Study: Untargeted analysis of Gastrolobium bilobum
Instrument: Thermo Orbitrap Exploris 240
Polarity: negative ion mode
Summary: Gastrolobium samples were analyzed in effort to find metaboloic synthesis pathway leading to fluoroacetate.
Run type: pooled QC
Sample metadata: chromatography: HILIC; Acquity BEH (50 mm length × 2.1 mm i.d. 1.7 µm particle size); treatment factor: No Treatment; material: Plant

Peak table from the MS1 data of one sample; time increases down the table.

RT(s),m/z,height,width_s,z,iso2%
17,196.8532,1.7e5,1,-,-
17,129.9758,1.5e5,5,-,-
17,194.8557,1.5e5,1,-,-
17,183.0370,1.5e5,2,-,-
17,221.8745,7.1e4,1,-,-
17,159.8869,5.2e4,1,-,-
17,170.8333,4.5e4,5,-,-
17,148.9701,3.7e4,1,-,-
17,157.8719,3.7e4,1,-,-
17,223.8723,3.6e4,1,-,-
17,101.9336,5.4e5,2,-,-
17,171.0121,1.3e5,1,-,-
17,213.8797,7.8e4,5,-,-
17,216.0877,6.4e4,1,-,-
17,256.0409,3.5e4,1,-,-
17,119.9470,1.3e5,5,-,-
17,329.1243,7.1e4,2,-,-
17,244.0439,6.3e4,4,-,-
17,277.0670,5.6e4,3,-,-
17,208.9346,4.3e4,3,-,-
17,168.8362,3.5e4,5,-,-
17,280.0311,1.2e5,1,-,-
17,253.0122,4.9e4,1,-,-
17,175.9812,4.5e4,2,-,-
17,165.0227,3.5e4,5,-,-
17,150.8896,3.5e4,2,-,-
18,136.8916,3.9e5,2,-,-
18,113.0244,1.1e5,2,-,-
18,216.8537,8.6e4,3,-,-
18,181.0142,6.1e4,2,-,-
18,164.0354,5.1e4,2,-,-
18,114.9341,4.3e4,4,-,-
18,217.8800,3.9e4,5,-,-
18,235.9260,3.5e4,5,-,-
18,384.1918,3.5e4,3,-,-
18,257.8567,3.4e4,4,-,-
18,265.1480,3.3e4,6,-,-
18,229.9010,2.7e5,5,-,-
18,287.0229,1.9e5,2,1,-
18,118.9242,1.8e5,4,-,-
18,256.9760,1.3e5,2,-,-
18,355.1582,1.2e5,4,-,-
18,117.9287,8.2e4,4,-,-
18,273.0435,6.5e4,3,-,-
18,212.9497,3.9e4,2,-,-
18,273.8913,3.6e4,3,-,-
18,212.9108,1.1e5,4,-,-
18,185.9112,8.5e4,5,-,-
18,200.8589,7.8e4,3,-,-
18,328.8104,6.0e4,3,-,-
18,102.9568,5.9e4,4,-,-
18,272.8832,5.4e4,3,-,-
18,348.9074,5.0e4,3,-,-
18,120.0316,4.6e4,3,-,-
18,204.9247,3.9e4,5,-,-
18,236.9530,3.5e4,6,-,-
18,145.0506,5.3e5,1,-,-
18,117.0556,2.9e5,1,-,-
18,383.1896,1.3e5,4,-,-
18,312.8361,1.1e5,3,1,-
18,394.0564,8.0e4,1,-,-
18,245.8750,5.0e4,5,-,-
18,213.9939,3.5e4,4,-,-
19,216.9809,2.9e5,2,-,-
19,219.0510,2.5e5,1,-,-
19,237.0616,1.5e5,2,-,-
19,157.9009,8.9e4,4,-,-
19,236.9610,6.9e4,2,-,-
19,128.9285,5.7e4,4,-,-
19,274.9866,4.5e4,3,-,-
19,185.0431,4.2e4,1,-,-
19,227.0328,3.6e4,3,-,-
19,258.9915,5.2e5,2,1,-
19,157.0506,3.1e5,3,-,-
19,137.0356,2.7e5,3,1,-
19,197.9632,1.1e5,5,-,-
19,230.9966,6.3e4,3,-,-
19,407.0078,5.3e4,2,-,-
19,209.0223,4.1e4,2,-,-
19,356.1603,3.4e4,3,-,-
19,97.0659,1.5e5,2,-,-
19,227.0543,1.0e5,3,-,-
19,403.0650,5.9e4,2,-,-
19,196.0616,4.5e4,1,-,-
19,373.0332,3.7e4,2,-,-
19,244.9759,3.5e5,2,1,-
19,335.0774,3.0e5,2,1,-
19,325.0485,2.4e5,2,1,30
19,311.1687,2.2e5,4,1,-
19,230.0282,1.9e5,2,-,-
19,357.0594,1.0e5,2,-,-
19,285.9788,7.0e4,2,-,-
19,242.0283,4.5e4,3,-,-
19,258.0596,4.4e4,3,-,-
19,241.0699,3.5e4,3,-,-
20,173.0819,5.2e5,2,1,-
20,309.1191,3.2e5,1,1,-
20,319.1664,1.9e5,2,-,-
20,242.9603,1.7e5,1,-,-
20,325.1843,1.5e5,4,1,-
20,382.1620,1.3e5,2,-,-
20,273.0072,1.1e5,2,-,-
20,299.0902,9.6e4,1,-,-
20,339.2001,5.8e4,3,-,-
20,213.0383,5.8e4,2,-,-
20,319.0284,5.4e4,2,-,-
20,260.0387,4.4e4,2,-,-
20,99.0451,4.2e4,1,-,-
20,71.0138,3.2e5,2,-,-
20,326.1093,1.5e5,2,-,-
20,297.1530,1.1e5,4,1,-
20,101.0608,8.3e4,2,-,-
20,143.0350,7.0e4,2,-,-
20,146.9276,6.2e4,5,-,-
20,345.0218,5.5e4,2,-,-
20,374.0495,3.8e4,2,-,-
20,355.1437,3.5e4,2,-,-
20,447.0934,3.6e5,2,1,-
20,166.0510,3.5e5,4,1,-
20,82.9541,9.0e4,2,-,-
20,361.0891,3.8e4,2,-,-
20,247.9600,3.4e4,5,-,-
21,132.8679,1.4e5,3,-,-
21,316.9094,8.1e4,7,-,-
21,340.1184,6.0e4,2,-,-
21,217.0653,4.8e4,2,-,-
21,405.1687,4.1e4,1,-,-
21,84.9512,3.9e4,2,-,-
21,234.8323,3.9e4,6,-,-
21,415.1975,2.7e5,2,1,-
21,248.0177,1.7e5,1,-,-
21,268.0311,1.1e5,3,-,-
21,231.0275,9.0e4,1,-,-
21,167.9317,7.8e4,3,-,-
21,303.9683,6.6e4,1,-,-
21,187.8611,6.3e4,1,-,-
21,277.0670,6.0e4,2,-,-
21,362.0729,4.7e4,1,-,-
21,237.0770,3.5e4,2,-,-
21,169.9288,3.3e4,2,-,-
21,193.0354,1.2e5,2,-,-
21,510.0888,1.1e5,2,1,-
21,197.8522,6.9e4,2,-,-
21,257.8191,6.8e4,1,-,-
21,207.0663,5.2e4,1,-,-
21,255.9317,4.3e4,1,-,-
21,189.8580,4.1e4,1,-,-
21,439.1611,3.8e4,1,-,-
21,214.8799,1.6e5,1,-,-
21,431.1922,1.5e5,2,-,-
21,153.8686,1.4e5,1,-,-
21,129.0193,9.5e4,2,-,-
21,255.8221,8.1e4,1,-,-
21,155.8657,8.1e4,1,-,-
21,196.8531,7.8e4,1,-,-
21,194.8557,7.1e4,2,-,-
21,199.8500,4.7e4,1,-,-
21,463.0455,4.4e4,1,-,-
21,120.0316,4.1e4,2,-,-
21,215.9291,3.5e4,1,-,-
22,214.9290,2.5e5,2,-,-
22,284.0413,2.0e5,2,-,-
22,262.9653,1.6e5,2,-,-
22,321.9972,1.5e5,2,-,-
22,391.0009,1.2e5,2,-,-
22,249.9970,9.2e4,1,-,-
22,195.8552,6.8e4,2,-,-
22,250.0570,5.6e4,2,-,-
22,229.0354,4.3e4,2,-,-
22,426.1156,5.1e5,2,1,-
22,320.9708,4.9e5,1,1,-
22,221.8746,4.4e5,6,-,-
22,177.0557,3.7e5,1,-,-
22,363.1199,3.3e5,3,1,-
22,389.0636,2.1e5,6,-,-
22,224.8712,2.0e5,6,-,-
22,417.2134,2.0e5,1,-,-
22,320.0735,1.4e5,2,-,-
22,133.0142,1.3e5,6,-,-
22,210.0257,1.3e5,2,-,-
22,502.1568,1.3e5,1,-,-
22,342.0945,1.1e5,1,-,-
22,225.8700,7.7e4,7,-,-
22,463.1431,7.5e4,1,-,-
22,173.0456,6.1e4,2,-,-
22,227.0924,5.7e4,2,-,-
22,361.9736,4.6e4,1,-,-
22,432.1874,5.4e5,2,1,-
22,263.0157,4.5e5,5,-,-
22,249.9218,4.3e5,6,1,-
22,264.9445,4.1e5,1,-,-
22,346.0781,4.0e5,1,-,-
22,204.9320,3.3e5,6,-,-
22,236.0048,3.0e5,6,-,-
22,121.0295,3.0e5,2,-,-
22,161.0820,1.8e5,2,-,-
22,254.0519,1.7e5,2,-,-
22,532.1676,8.7e4,2,-,-
22,243.1236,6.8e4,2,-,-
22,191.0198,4.3e5,5,-,-
